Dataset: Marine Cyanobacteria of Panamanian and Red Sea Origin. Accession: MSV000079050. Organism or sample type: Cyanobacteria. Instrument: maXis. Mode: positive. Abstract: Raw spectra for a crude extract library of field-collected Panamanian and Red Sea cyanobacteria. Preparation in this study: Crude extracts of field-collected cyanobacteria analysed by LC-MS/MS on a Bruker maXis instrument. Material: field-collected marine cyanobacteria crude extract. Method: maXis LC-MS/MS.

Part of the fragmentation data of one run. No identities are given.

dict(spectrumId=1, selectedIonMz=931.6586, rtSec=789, peaks=[(165.066, 35), (241.083, 40), (243.100, 45), (259.100, 99), (261.110, 29), (277.109, 66), (287.092, 46), (288.093, 28), (295.116, 34), (298.151, 44), (305.101, 201), (307.117, 33), (316.158, 35), (323.111, 526), (324.113, 102), (341.123, 39), (344.182, 39), (354.167, 47), (362.162, 76), (373.191, 29), (477.312, 47), (699.488, 52), (759.510, 52), (811.603, 32), (819.520, 62), (820.542, 50), (868.659, 64), (869.672, 57), (871.617, 161), (872.631, 48), (873.626, 52), (874.625, 35), (927.671, 60), (928.681, 324), (929.685, 199), (931.647, 999)])

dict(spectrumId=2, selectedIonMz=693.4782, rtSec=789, peaks=[(126.129, 23), (130.159, 29), (141.052, 36), (227.198, 29), (271.156, 38), (290.184, 35), (311.291, 52), (325.217, 23), (353.241, 31), (355.205, 42), (391.249, 59), (465.260, 130), (466.260, 26), (512.424, 26), (608.463, 34), (644.532, 26), (689.415, 29), (689.511, 27), (690.445, 23), (690.539, 53), (690.681, 24), (691.455, 67), (691.512, 51), (691.656, 30), (691.693, 29), (693.470, 999)])

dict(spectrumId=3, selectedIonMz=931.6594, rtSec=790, peaks=[(193.088, 35), (233.122, 44), (241.087, 50), (244.170, 37), (259.093, 61), (278.103, 43), (287.091, 33), (295.120, 34), (305.103, 205), (306.107, 40), (323.112, 382), (324.120, 113), (362.158, 60), (372.174, 34), (380.182, 33), (503.236, 50), (567.219, 39), (587.367, 50), (588.340, 32), (626.227, 34), (647.372, 39), (756.525, 47), (759.500, 35), (760.508, 38), (811.606, 39), (812.617, 41), (819.515, 35), (820.522, 55), (868.671, 32), (871.632, 135), (872.629, 74), (927.645, 46), (928.677, 397), (928.978, 35), (929.676, 188), (931.647, 999)])

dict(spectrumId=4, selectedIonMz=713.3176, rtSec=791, peaks=[(52.933, 37), (494.184, 42), (501.216, 48), (507.199, 54), (519.188, 85), (520.167, 39), (521.173, 46), (539.221, 42), (549.205, 37), (550.210, 37), (551.533, 39), (572.201, 46), (577.227, 36), (583.250, 62), (585.250, 42), (586.249, 38), (593.231, 499), (594.233, 171), (595.230, 246), (596.232, 40), (611.252, 48), (612.264, 47), (621.228, 160), (622.231, 190), (623.220, 145), (624.218, 57), (653.248, 297), (654.256, 148), (655.249, 140), (657.267, 61), (671.255, 46), (709.743, 40), (710.579, 40), (711.536, 43), (711.619, 48), (713.310, 999)])

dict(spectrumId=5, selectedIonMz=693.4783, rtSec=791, peaks=[(141.060, 72), (311.308, 69), (391.239, 49), (465.260, 172), (466.271, 53), (667.101, 70), (672.664, 49), (689.451, 92), (689.642, 46), (690.443, 52), (690.516, 81), (690.636, 88), (691.467, 175), (691.532, 75), (691.597, 46), (691.643, 87), (691.715, 44), (693.469, 999)])

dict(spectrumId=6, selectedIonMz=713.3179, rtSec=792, peaks=[(122.095, 142), (275.179, 64), (333.146, 69), (374.063, 115), (376.059, 65), (486.189, 91), (488.182, 66), (493.180, 82), (496.665, 63), (507.548, 65), (509.167, 62), (510.199, 63), (520.162, 82), (537.203, 94), (539.205, 64), (556.184, 70), (583.244, 136), (584.248, 67), (585.246, 65), (593.230, 650), (594.229, 136), (595.233, 371), (607.290, 96), (621.224, 256), (622.227, 163), (623.222, 142), (624.228, 121), (653.252, 400), (654.261, 174), (655.244, 163), (656.248, 94), (710.455, 131), (710.653, 70), (711.451, 64), (711.535, 94), (713.310, 999)])

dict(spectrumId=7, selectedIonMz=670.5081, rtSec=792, peaks=[(140.047, 57), (180.115, 57), (264.270, 62), (265.187, 39), (283.263, 50), (288.125, 41), (334.129, 69), (335.129, 83), (340.171, 43), (367.204, 36), (385.229, 37), (398.382, 51), (409.289, 37), (446.250, 143), (447.263, 76), (558.377, 188), (559.379, 197), (629.376, 87), (667.657, 61), (668.332, 36), (668.448, 36), (668.568, 37), (670.503, 999)])

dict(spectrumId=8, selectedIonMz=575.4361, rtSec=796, peaks=[(134.101, 7), (182.053, 6), (199.059, 7), (221.040, 5), (239.051, 18), (334.165, 5), (351.180, 70), (352.185, 14), (462.279, 7), (463.304, 128), (464.307, 42), (465.309, 6), (514.401, 8), (556.382, 6), (572.491, 8), (573.404, 12), (575.432, 999)])

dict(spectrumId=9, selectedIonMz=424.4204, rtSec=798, peaks=[(333.163, 73), (347.160, 94), (378.380, 42), (379.378, 43), (421.206, 86), (422.210, 99), (422.383, 161), (424.416, 999)])

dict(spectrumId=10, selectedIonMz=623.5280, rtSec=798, peaks=[(122.095, 47), (146.122, 68), (147.116, 48), (311.306, 120), (312.309, 62), (340.354, 90), (558.489, 43), (604.546, 46), (620.446, 49), (620.552, 40), (620.606, 39), (621.437, 47), (621.516, 64), (623.522, 999)])

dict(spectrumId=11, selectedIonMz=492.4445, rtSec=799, peaks=[(393.362, 32), (419.228, 19), (455.347, 30), (489.381, 22), (492.439, 999)])

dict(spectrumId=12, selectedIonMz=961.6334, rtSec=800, peaks=[(233.969, 69), (262.122, 71), (285.117, 111), (303.124, 119), (304.121, 61), (313.108, 63), (321.129, 74), (331.116, 242), (342.172, 86), (343.171, 61), (349.130, 340), (350.132, 67), (361.231, 93), (367.138, 100), (388.179, 174), (390.191, 74), (405.244, 76), (406.194, 136), (423.199, 146), (575.361, 86), (602.407, 80), (786.510, 67), (789.476, 88), (839.614, 95), (842.571, 82), (898.638, 195), (899.643, 76), (901.600, 240), (903.612, 123), (916.839, 70), (957.586, 63), (957.649, 82), (957.734, 213), (958.660, 964), (959.666, 968), (961.624, 999)])

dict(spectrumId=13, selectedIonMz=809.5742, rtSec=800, peaks=[(146.117, 140), (183.092, 51), (184.080, 50), (215.081, 64), (235.103, 51), (255.158, 62), (260.098, 69), (283.264, 49), (790.716, 49), (806.514, 54), (806.591, 67), (806.765, 47), (806.832, 129), (807.434, 74), (807.556, 209), (807.576, 198), (807.723, 65), (809.567, 999)])

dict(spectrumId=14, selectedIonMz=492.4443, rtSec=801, peaks=[(178.118, 36), (218.871, 52), (306.815, 32), (319.220, 42), (489.456, 56), (489.810, 49), (490.438, 32), (492.441, 999)])

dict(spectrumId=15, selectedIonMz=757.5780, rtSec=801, peaks=[(155.065, 47), (184.074, 42), (256.136, 77), (285.018, 40), (293.120, 55), (299.065, 70), (355.066, 58), (371.110, 43), (387.165, 39), (429.099, 41), (430.098, 44), (431.254, 93), (432.230, 97), (433.247, 85), (494.215, 55), (515.297, 49), (515.377, 73), (517.398, 38), (533.310, 38), (562.388, 59), (645.442, 139), (647.439, 79), (709.535, 41), (753.532, 44), (754.639, 69), (754.946, 99), (755.736, 48), (757.574, 999)])

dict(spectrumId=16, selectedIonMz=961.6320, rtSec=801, peaks=[(159.117, 68), (257.116, 90), (263.169, 49), (285.120, 57), (303.128, 70), (304.126, 68), (313.109, 64), (314.177, 74), (331.120, 128), (333.131, 75), (349.130, 353), (350.130, 170), (361.241, 69), (363.253, 73), (367.139, 79), (368.142, 72), (386.146, 56), (405.191, 64), (407.199, 64), (423.201, 52), (519.292, 49), (601.398, 69), (704.438, 65), (729.462, 72), (846.531, 65), (898.639, 69), (899.664, 66), (901.596, 52), (902.626, 80), (957.663, 64), (957.711, 67), (958.663, 568), (958.743, 108), (959.146, 50), (959.669, 340), (961.623, 999)])

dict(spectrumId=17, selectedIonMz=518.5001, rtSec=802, peaks=[(91.054, 70), (96.100, 84), (121.093, 49), (122.094, 64), (133.105, 55), (147.116, 69), (220.208, 61), (250.255, 138), (256.262, 76), (262.254, 999), (263.257, 209), (266.254, 75), (280.262, 145), (298.347, 56), (489.513, 53), (500.483, 84), (515.353, 61), (515.473, 92), (516.275, 48), (516.356, 100), (516.482, 94), (518.497, 355)])

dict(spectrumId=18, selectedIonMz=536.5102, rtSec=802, peaks=[(94.066, 23), (133.101, 21), (135.117, 28), (234.227, 20), (250.252, 54), (251.255, 23), (257.265, 21), (262.253, 999), (263.256, 179), (264.262, 37), (280.264, 183), (488.480, 25), (500.481, 136), (501.484, 67), (518.493, 846), (519.497, 430), (520.498, 74), (534.487, 22)])

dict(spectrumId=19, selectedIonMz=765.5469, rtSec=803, peaks=[(146.120, 370), (236.153, 322), (311.299, 294), (495.386, 308), (761.091, 397), (762.408, 486), (762.583, 541), (763.442, 438), (763.511, 999), (763.550, 883), (763.771, 294)])

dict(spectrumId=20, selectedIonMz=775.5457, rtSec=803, peaks=[(161.060, 45), (193.088, 39), (211.092, 46), (214.163, 56), (221.081, 59), (267.087, 109), (285.089, 75), (312.285, 42), (335.222, 38), (341.165, 45), (491.268, 37), (590.328, 42), (607.338, 78), (663.404, 162), (664.400, 43), (715.485, 59), (719.463, 59), (720.478, 107), (733.520, 38), (771.625, 50), (772.542, 50), (772.588, 103), (773.386, 45), (773.415, 75), (773.594, 140), (774.042, 43), (775.540, 999)])

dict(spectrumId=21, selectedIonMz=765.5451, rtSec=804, peaks=[(142.125, 71), (146.122, 67), (283.261, 80), (375.260, 64), (451.291, 42), (623.436, 44), (753.596, 44), (761.576, 72), (762.586, 64), (763.406, 58), (763.525, 89), (763.581, 137), (763.723, 53), (765.534, 999)])

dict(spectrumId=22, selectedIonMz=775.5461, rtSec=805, peaks=[(107.049, 30), (151.073, 38), (177.085, 58), (205.084, 49), (231.158, 33), (239.095, 39), (256.180, 38), (257.104, 50), (267.087, 215), (268.089, 55), (285.095, 178), (286.105, 31), (335.219, 33), (365.158, 42), (391.283, 52), (407.205, 30), (447.293, 40), (449.248, 30), (481.383, 42), (551.288, 50), (589.320, 36), (606.400, 36), (658.521, 50), (663.409, 152), (664.406, 80), (665.428, 50), (666.199, 43), (715.495, 41), (719.469, 46), (771.514, 48), (771.584, 61), (772.615, 38), (772.666, 53), (773.416, 31), (773.580, 91), (775.535, 999)])

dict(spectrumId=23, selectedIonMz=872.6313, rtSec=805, peaks=[(94.072, 90), (122.104, 79), (146.117, 86), (147.118, 61), (233.116, 115), (243.100, 128), (277.108, 75), (279.073, 79), (279.120, 126), (298.143, 72), (305.103, 176), (306.103, 83), (306.176, 56), (323.113, 511), (324.118, 103), (345.168, 56), (348.227, 90), (362.164, 60), (379.181, 117), (380.180, 107), (445.253, 64), (531.288, 115), (532.325, 95), (600.431, 83), (700.486, 99), (703.437, 79), (755.552, 58), (760.492, 201), (812.610, 75), (815.567, 157), (816.561, 131), (868.594, 97), (869.638, 85), (870.062, 69), (870.607, 474), (872.621, 999)])

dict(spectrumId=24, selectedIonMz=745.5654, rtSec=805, peaks=[(130.164, 82), (271.161, 73), (272.698, 96), (401.331, 56), (459.300, 88), (489.295, 78), (521.312, 164), (633.437, 310), (634.439, 142), (635.438, 183), (636.432, 80), (709.365, 150), (742.553, 54), (742.721, 82), (743.347, 81), (743.387, 89), (743.500, 93), (743.560, 80), (745.559, 999)])

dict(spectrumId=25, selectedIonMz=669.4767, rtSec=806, peaks=[(141.059, 59), (163.039, 84), (264.275, 80), (282.282, 57), (283.284, 81), (383.223, 115), (441.266, 60), (442.259, 70), (558.476, 59), (559.494, 83), (650.584, 102), (665.471, 53), (666.672, 74), (667.510, 123), (669.470, 999)])

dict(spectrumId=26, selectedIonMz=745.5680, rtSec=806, peaks=[(123.134, 247), (260.045, 195), (311.296, 182), (391.183, 144), (409.191, 221), (410.185, 173), (521.311, 227), (522.312, 134), (633.436, 999), (634.435, 442), (635.430, 484), (709.381, 391), (742.516, 205), (742.565, 339), (742.638, 179), (742.703, 141), (743.572, 147)])

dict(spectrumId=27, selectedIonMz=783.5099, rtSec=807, peaks=[(146.109, 55), (267.092, 50), (389.269, 89), (420.394, 52), (424.281, 47), (502.357, 55), (629.430, 60), (779.565, 84), (780.530, 82), (780.593, 123), (781.514, 90), (781.599, 142), (783.500, 999)])

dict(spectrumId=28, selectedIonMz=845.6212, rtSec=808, peaks=[(145.066, 18), (146.115, 16), (189.091, 33), (207.099, 62), (208.104, 25), (233.083, 22), (235.097, 81), (236.095, 22), (261.077, 22), (279.087, 215), (280.090, 40), (297.096, 87), (298.101, 21), (305.172, 35), (323.160, 24), (561.344, 51), (562.340, 20), (621.359, 30), (622.365, 20), (671.462, 18), (673.465, 103), (674.469, 30), (676.476, 16), (730.518, 26), (731.527, 29), (732.512, 17), (733.487, 142), (734.492, 63), (783.588, 33), (784.585, 25), (785.587, 216), (786.590, 84), (787.598, 32), (842.647, 136), (843.641, 127), (845.612, 999)])

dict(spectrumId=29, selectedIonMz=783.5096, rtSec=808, peaks=[(122.096, 33), (146.115, 46), (317.219, 51), (403.251, 50), (404.249, 34), (419.244, 43), (483.398, 34), (501.315, 37), (555.997, 44), (601.370, 53), (779.483, 49), (779.556, 90), (780.515, 35), (780.561, 45), (780.672, 36), (781.510, 54), (781.588, 50), (781.729, 54), (783.503, 999)])

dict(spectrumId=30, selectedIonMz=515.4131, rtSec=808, peaks=[(469.364, 999), (470.372, 506), (471.368, 372), (512.492, 554), (513.408, 506), (513.486, 250), (513.534, 231)])

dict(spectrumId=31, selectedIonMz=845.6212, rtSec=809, peaks=[(207.100, 50), (215.069, 17), (217.086, 18), (233.082, 14), (235.096, 65), (243.065, 24), (251.090, 43), (261.074, 28), (277.156, 23), (279.086, 211), (280.087, 42), (297.096, 72), (298.101, 30), (305.169, 14), (449.211, 16), (492.328, 14), (561.340, 31), (562.348, 15), (621.359, 36), (622.358, 29), (673.461, 103), (674.463, 56), (675.463, 18), (730.523, 15), (731.519, 14), (733.483, 95), (734.489, 40), (735.502, 19), (783.586, 26), (784.586, 21), (785.588, 140), (786.591, 68), (787.585, 36), (842.648, 98), (843.649, 86), (845.609, 999)])

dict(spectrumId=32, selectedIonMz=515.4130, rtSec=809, peaks=[(469.365, 310), (470.365, 104), (471.370, 42), (494.493, 47), (512.516, 50), (513.302, 60), (513.404, 50), (515.407, 999)])

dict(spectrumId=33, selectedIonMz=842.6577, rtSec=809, peaks=[(189.088, 150), (207.100, 437), (217.087, 93), (233.081, 154), (235.094, 380), (236.098, 93), (251.090, 115), (261.078, 182), (279.086, 670), (280.087, 142), (297.097, 791), (305.175, 200), (488.307, 108), (491.214, 102), (507.238, 90), (507.269, 92), (561.342, 191), (621.360, 108), (622.362, 125), (651.483, 92), (673.461, 444), (674.467, 135), (730.515, 136), (731.517, 111), (733.483, 434), (734.484, 116), (735.505, 93), (783.580, 232), (785.585, 999), (785.728, 102), (786.505, 96), (786.595, 226), (787.600, 97), (823.628, 177), (840.633, 148), (842.648, 854)])

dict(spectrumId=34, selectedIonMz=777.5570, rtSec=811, peaks=[(115.044, 52), (122.092, 51), (143.072, 67), (193.088, 85), (219.071, 65), (221.082, 137), (239.092, 127), (247.056, 45), (249.073, 141), (265.066, 109), (266.070, 47), (267.088, 206), (312.179, 53), (335.223, 48), (361.181, 43), (433.256, 41), (462.490, 53), (477.318, 71), (497.307, 157), (498.304, 97), (499.299, 76), (521.307, 174), (522.321, 61), (533.389, 44), (549.483, 59), (551.266, 68), (562.364, 58), (663.413, 185), (664.409, 77), (696.531, 45), (717.518, 44), (733.516, 90), (774.491, 101), (774.582, 101), (775.533, 608), (777.548, 999)])

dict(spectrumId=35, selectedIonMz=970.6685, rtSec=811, peaks=[(68.981, 68), (146.117, 235), (147.115, 45), (193.089, 45), (287.106, 63), (305.101, 114), (326.174, 95), (333.091, 69), (351.104, 74), (354.168, 44), (356.178, 39), (363.149, 43), (372.187, 95), (382.161, 72), (390.187, 60), (392.239, 59), (400.176, 71), (400.243, 49), (418.187, 264), (419.179, 58), (420.199, 72), (420.248, 70), (626.345, 46), (798.495, 62), (858.526, 46), (861.586, 60), (910.639, 137), (911.640, 105), (912.645, 64), (913.686, 69), (915.716, 42), (962.426, 62), (967.659, 88), (968.461, 79), (968.679, 110), (970.657, 999)])

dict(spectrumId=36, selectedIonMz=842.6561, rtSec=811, peaks=[(133.102, 79), (161.094, 124), (207.103, 379), (215.073, 98), (217.085, 186), (233.081, 100), (235.096, 442), (251.092, 184), (261.073, 166), (269.091, 87), (279.086, 999), (280.087, 440), (281.087, 110), (297.097, 622), (298.107, 133), (317.171, 140), (398.064, 74), (409.224, 102), (561.335, 205), (562.336, 100), (618.418, 108), (621.363, 207), (622.362, 79), (673.464, 490), (674.469, 229), (730.528, 193), (733.484, 673), (734.481, 332), (763.611, 80), (777.573, 148), (785.589, 765), (786.593, 316), (787.592, 154), (840.622, 201), (840.726, 75), (841.075, 115)])

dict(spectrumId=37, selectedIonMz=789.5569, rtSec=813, peaks=[(207.100, 49), (225.116, 39), (235.099, 73), (271.138, 32), (279.092, 55), (280.089, 40), (284.167, 40), (348.186, 76), (351.220, 58), (361.754, 35), (376.171, 30), (505.274, 62), (515.402, 37), (562.335, 61), (565.307, 63), (566.355, 32), (617.408, 38), (618.412, 66), (647.468, 37), (674.450, 76), (674.497, 45), (675.469, 87), (677.420, 208), (678.425, 106), (678.458, 63), (729.524, 32), (730.515, 39), (730.570, 35), (733.480, 44), (785.504, 64), (785.621, 42), (786.508, 37), (786.593, 322), (787.496, 40), (787.579, 127), (789.550, 999)])

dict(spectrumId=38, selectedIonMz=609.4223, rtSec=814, peaks=[(296.330, 53), (310.351, 109), (311.296, 79), (340.323, 84), (442.240, 56), (606.377, 76), (607.389, 44), (607.458, 41), (609.416, 999)])

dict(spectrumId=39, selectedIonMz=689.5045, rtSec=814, peaks=[(195.139, 84), (264.273, 72), (323.192, 91), (353.121, 68), (371.217, 52), (391.170, 57), (403.222, 76), (409.185, 84), (414.293, 71), (465.242, 292), (466.241, 99), (567.243, 97), (577.376, 394), (578.371, 117), (579.390, 130), (668.606, 81), (685.551, 91), (686.362, 71), (686.487, 188), (686.535, 105), (687.055, 71), (687.519, 473), (687.639, 75), (689.500, 999)])

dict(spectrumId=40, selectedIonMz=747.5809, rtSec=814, peaks=[(122.099, 63), (264.159, 100), (379.259, 84), (381.335, 62), (521.310, 74), (523.325, 94), (604.302, 86), (633.438, 86), (635.450, 212), (636.430, 62), (684.616, 55), (709.378, 165), (710.398, 79), (743.545, 94), (743.587, 78), (744.537, 96), (744.596, 82), (745.561, 541), (745.702, 51), (747.578, 999)])
